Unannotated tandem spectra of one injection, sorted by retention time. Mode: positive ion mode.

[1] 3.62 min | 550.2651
tall (over 30%): 291.123
medium (10 to 30%): 231.101 249.111
short (up to 10%): 52.050 121.971 141.829 145.139 347.987 451.846 466.423 489.660 500.610 502.032 544.614

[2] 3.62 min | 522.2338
tall (over 30%): 291.122
medium (10 to 30%): 231.102 249.112
short (up to 10%): 291.090 292.125

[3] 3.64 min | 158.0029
tall (over 30%): 97.008 106.992 125.003
medium (10 to 30%): 55.935 78.997 115.964 128.951 135.945
short (up to 10%): 74.938 90.948 107.951 117.960 146.961 153.956

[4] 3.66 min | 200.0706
tall (over 30%): 200.070
medium (10 to 30%): 185.047
short (up to 10%): 57.071 186.050

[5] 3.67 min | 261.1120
tall (over 30%): 189.091 201.091 219.101
medium (10 to 30%): 141.070 169.064 186.067
short (up to 10%): 131.085 159.080 174.067 175.075 202.094 217.087 220.105 261.111

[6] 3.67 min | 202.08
tall (over 30%): 186.050 202.076
short (up to 10%): 57.071 185.047 187.053

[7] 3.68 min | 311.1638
tall (over 30%): 225.091 265.158
medium (10 to 30%): 98.097 209.096 283.169
short (up to 10%): 197.096 207.117 223.110 226.094 237.091 251.106 266.162 293.153 311.164

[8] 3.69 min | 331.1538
tall (over 30%): 203.034
medium (10 to 30%): 215.070 229.086 241.086
short (up to 10%): 187.038 199.039 204.038 257.080 275.091 285.851 331.154

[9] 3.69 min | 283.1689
tall (over 30%): 197.096 283.169
medium (10 to 30%): 169.101 198.104 199.112
short (up to 10%): 89.060 163.112 171.115 195.117 211.111 231.900 236.877 240.114 265.158

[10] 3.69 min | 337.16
tall (over 30%): 247.096 265.107
medium (10 to 30%): 193.050 301.145 319.154
short (up to 10%): 205.050 205.086 219.102 229.085 248.100 261.112 273.148

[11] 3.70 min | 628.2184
tall (over 30%): 256.097 322.143 404.113
medium (10 to 30%): 405.119 460.177 512.131 568.199 572.155 628.216
short (up to 10%): 254.081 266.081 308.127 461.179 608.469

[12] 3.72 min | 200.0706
tall (over 30%): 200.070
medium (10 to 30%): 185.047
short (up to 10%): 186.050

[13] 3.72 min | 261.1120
tall (over 30%): 189.091 201.091 219.101
medium (10 to 30%): 63.936 159.081 186.067 204.065
short (up to 10%): 63.939 131.086 141.070 169.064 170.072 174.067 202.095

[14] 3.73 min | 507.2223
tall (over 30%): 167.070
medium (10 to 30%): 163.075 168.077 181.086 187.076 193.086
short (up to 10%): 107.050 137.060 151.075 161.060 201.092 219.101 233.117 324.048

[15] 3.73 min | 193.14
tall (over 30%): 119.049
medium (10 to 30%): 120.053 193.142
short (up to 10%): 72.045 100.076

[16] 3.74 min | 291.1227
tall (over 30%): 187.075 231.101 249.112 291.123
medium (10 to 30%): 131.086 159.080 170.073 171.080 189.091 198.068 199.075 216.078
short (up to 10%): 143.086 161.096

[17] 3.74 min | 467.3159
tall (over 30%): 95.086 107.085 147.117 187.148 189.164 203.143
medium (10 to 30%): 109.101 119.086 121.101 133.101 173.132 175.148 191.143 421.310

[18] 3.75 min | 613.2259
tall (over 30%): 613.224
medium (10 to 30%): 114.092 407.146 425.155
short (up to 10%): 182.892 388.234 480.868 483.158 497.449 553.200

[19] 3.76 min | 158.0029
tall (over 30%): 106.992 125.003
medium (10 to 30%): 55.935 78.997 97.008 115.964 128.951 135.945
short (up to 10%): 74.938 90.948 107.951 117.960 146.961 153.956

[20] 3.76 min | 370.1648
tall (over 30%): 192.102 370.164
medium (10 to 30%): 164.046 190.086 340.118 354.133 355.141
short (up to 10%): 165.053 165.090 191.094 193.105 324.122 326.139 356.147

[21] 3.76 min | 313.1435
tall (over 30%): 241.085 284.055 299.078
medium (10 to 30%): 223.075
short (up to 10%): 174.990 199.075 229.085 242.089 253.086 261.042 262.045 295.133 313.141

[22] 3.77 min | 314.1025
tall (over 30%): 284.055 299.078 314.102
short (up to 10%): 241.086 285.058 300.082

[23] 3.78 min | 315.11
tall (over 30%): 284.055 285.058 299.079
medium (10 to 30%): 300.082 315.105
short (up to 10%): 286.061

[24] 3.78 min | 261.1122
tall (over 30%): 189.091 201.091 219.102
medium (10 to 30%): 159.081 169.065 186.068
short (up to 10%): 131.086 141.070 157.065 170.073 174.068 202.095 220.105 261.111

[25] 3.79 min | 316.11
tall (over 30%): 285.059 300.082
medium (10 to 30%): 284.055 286.061 301.085 316.108
short (up to 10%): 258.076 299.079

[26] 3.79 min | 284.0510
tall (over 30%): 228.066 254.045 256.060
medium (10 to 30%): 198.055 226.050 255.050
short (up to 10%): 182.060 186.055 210.054 229.068 238.050 257.065 272.055 282.040

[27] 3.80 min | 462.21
tall (over 30%): 201.091 219.102 261.111
medium (10 to 30%): 137.060
short (up to 10%): 151.075 163.075 189.091 202.094 213.091 262.115 294.095 349.215 406.127

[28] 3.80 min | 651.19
tall (over 30%): 306.037 307.040 321.061 322.064 336.084 337.087
medium (10 to 30%): 308.042 323.066 338.090
short (up to 10%): 65.024

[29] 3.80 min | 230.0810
tall (over 30%): 230.081
medium (10 to 30%): 215.058
short (up to 10%): 187.063 216.061

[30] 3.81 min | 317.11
tall (over 30%): 286.061 301.084
medium (10 to 30%): 285.059 287.063
short (up to 10%): 243.053 258.076 300.082 302.087 317.111

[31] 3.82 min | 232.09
tall (over 30%): 175.039 216.061 232.087
short (up to 10%): 176.043 215.057 217.063

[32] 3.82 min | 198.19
tall (over 30%): 165.055 166.058
short (up to 10%): 83.086 167.059 174.985

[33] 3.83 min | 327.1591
tall (over 30%): 185.096 197.096 213.091 225.091 263.143 281.154 291.138 299.164 309.149
medium (10 to 30%): 206.109 235.148 241.086 245.132 327.159

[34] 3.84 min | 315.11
tall (over 30%): 284.055 285.058 299.079
medium (10 to 30%): 300.082 315.105
short (up to 10%): 286.061

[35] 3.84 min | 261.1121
tall (over 30%): 175.075 189.091 201.091 217.086 219.102 261.110
medium (10 to 30%): 174.067
short (up to 10%): 141.070 159.080 170.073 186.067 192.962 202.095 218.091

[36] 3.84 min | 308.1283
tall (over 30%): 308.128
medium (10 to 30%): 278.081
short (up to 10%): 279.084 290.117 293.105

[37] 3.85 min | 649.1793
tall (over 30%): 306.037 321.060 336.084 439.136 454.160
medium (10 to 30%): 421.124 425.154 436.150 453.149
short (up to 10%): 337.085 423.141 424.148 435.137 455.162

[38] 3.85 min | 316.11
tall (over 30%): 285.058 300.082
medium (10 to 30%): 284.055 286.061 301.084 316.108
short (up to 10%): 163.075 256.060 299.078

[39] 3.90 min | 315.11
tall (over 30%): 284.055 299.079 300.082
medium (10 to 30%): 285.059
short (up to 10%): 269.068 270.072 301.085 315.106

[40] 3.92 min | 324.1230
tall (over 30%): 268.060 286.071 324.123
medium (10 to 30%): 242.117
short (up to 10%): 65.048 65.051 210.091 269.063 287.074

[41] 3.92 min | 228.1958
tall (over 30%): 67.055 81.070 83.086 95.086 109.101
medium (10 to 30%): 55.055 69.070 93.070 97.101 133.101 175.148 186.055 210.091
short (up to 10%): 174.055

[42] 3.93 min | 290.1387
tall (over 30%): 256.133
medium (10 to 30%): 199.062 202.086 214.086 218.081 224.107
short (up to 10%): 135.081 172.075 200.071 216.102 230.119 232.096 256.158 257.137

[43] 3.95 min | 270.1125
tall (over 30%): 240.065
medium (10 to 30%): 255.089 270.112
short (up to 10%): 241.068

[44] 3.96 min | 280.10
tall (over 30%): 201.046 219.057 280.096
medium (10 to 30%): 220.060
short (up to 10%): 202.050

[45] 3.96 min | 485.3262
tall (over 30%): 63.885 95.086 107.086 119.086 121.101 133.101 147.117 159.117 161.133 173.132 175.148 177.127 187.148 439.321

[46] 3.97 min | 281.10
tall (over 30%): 202.050 219.057 220.060 281.099
medium (10 to 30%): 201.046 221.063
short (up to 10%): 203.052

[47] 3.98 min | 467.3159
tall (over 30%): 95.086 107.086 119.086 121.101 133.102 147.117 161.132 173.133 175.148 187.148 189.127 215.143 299.201 449.305

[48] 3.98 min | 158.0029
tall (over 30%): 106.992 125.003
medium (10 to 30%): 55.935 78.998 97.008 115.964 128.951 135.945
short (up to 10%): 74.938 90.948 102.092 107.951 117.960 146.961

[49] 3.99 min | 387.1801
tall (over 30%): 223.075 241.086 281.153 299.164 309.149 327.159 341.174
medium (10 to 30%): 213.091 225.091 239.107 253.086 267.101 291.138 359.184

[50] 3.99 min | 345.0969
tall (over 30%): 312.063 329.065 345.097
medium (10 to 30%): 284.068 287.054 295.060 311.054 330.073
short (up to 10%): 226.216 269.044 285.074 313.066 315.050 331.077

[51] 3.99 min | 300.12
tall (over 30%): 212.107 240.102
medium (10 to 30%): 188.071 196.112 230.117 258.113
short (up to 10%): 61.897 104.070 107.049 134.060 222.092 241.105 253.882 267.177

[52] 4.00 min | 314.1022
tall (over 30%): 284.055 299.078 314.102
short (up to 10%): 246.076 285.059 300.080

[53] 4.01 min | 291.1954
tall (over 30%): 55.055 79.055 81.070 93.070 97.101 105.070 107.086 109.065 117.070 119.086 131.086 135.080 145.101 147.080

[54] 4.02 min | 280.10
tall (over 30%): 201.046 219.057 280.096
medium (10 to 30%): 220.060
short (up to 10%): 149.023 202.050

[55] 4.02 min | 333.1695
tall (over 30%): 187.039 259.096
medium (10 to 30%): 241.085 243.101
short (up to 10%): 188.042 199.075 223.075 242.088 260.100 277.107 333.168

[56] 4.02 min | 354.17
tall (over 30%): 298.107
medium (10 to 30%): 322.143 354.170
short (up to 10%): 85.029 93.070 107.086 266.081 299.110

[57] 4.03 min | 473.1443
tall (over 30%): 149.023 193.049 341.065 385.091
medium (10 to 30%): 175.039 359.076 429.117
short (up to 10%): 63.961 150.026 219.065 342.068 360.078 386.095 473.144

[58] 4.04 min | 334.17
tall (over 30%): 187.039 259.096
medium (10 to 30%): 188.042 241.086 243.101 260.100
short (up to 10%): 213.091 223.075 242.089 244.105 255.138 256.141 273.148 277.107

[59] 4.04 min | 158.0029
tall (over 30%): 106.992 125.003
medium (10 to 30%): 55.935 78.998 97.008 115.964 128.951 135.945
short (up to 10%): 72.938 74.938 90.948 102.092 117.960 146.961

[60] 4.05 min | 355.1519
tall (over 30%): 298.107
medium (10 to 30%): 65.881 299.109 322.141 355.147
short (up to 10%): 65.884 93.070 119.048 218.868 256.096 308.898

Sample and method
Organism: Euphorbiaceae
Instrument: Q-Exactive Plus
Study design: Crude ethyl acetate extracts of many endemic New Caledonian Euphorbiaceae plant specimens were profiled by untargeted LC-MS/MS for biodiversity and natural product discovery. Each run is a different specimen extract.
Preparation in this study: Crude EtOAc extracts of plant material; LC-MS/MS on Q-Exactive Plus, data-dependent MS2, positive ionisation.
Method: Q-Exactive Plus, ddMS2, positive mode
Extract: ethyl acetate
Material: plant crude extract
Setting: New Caledonia
Title: New Caledonian Euphorbiaceae part2
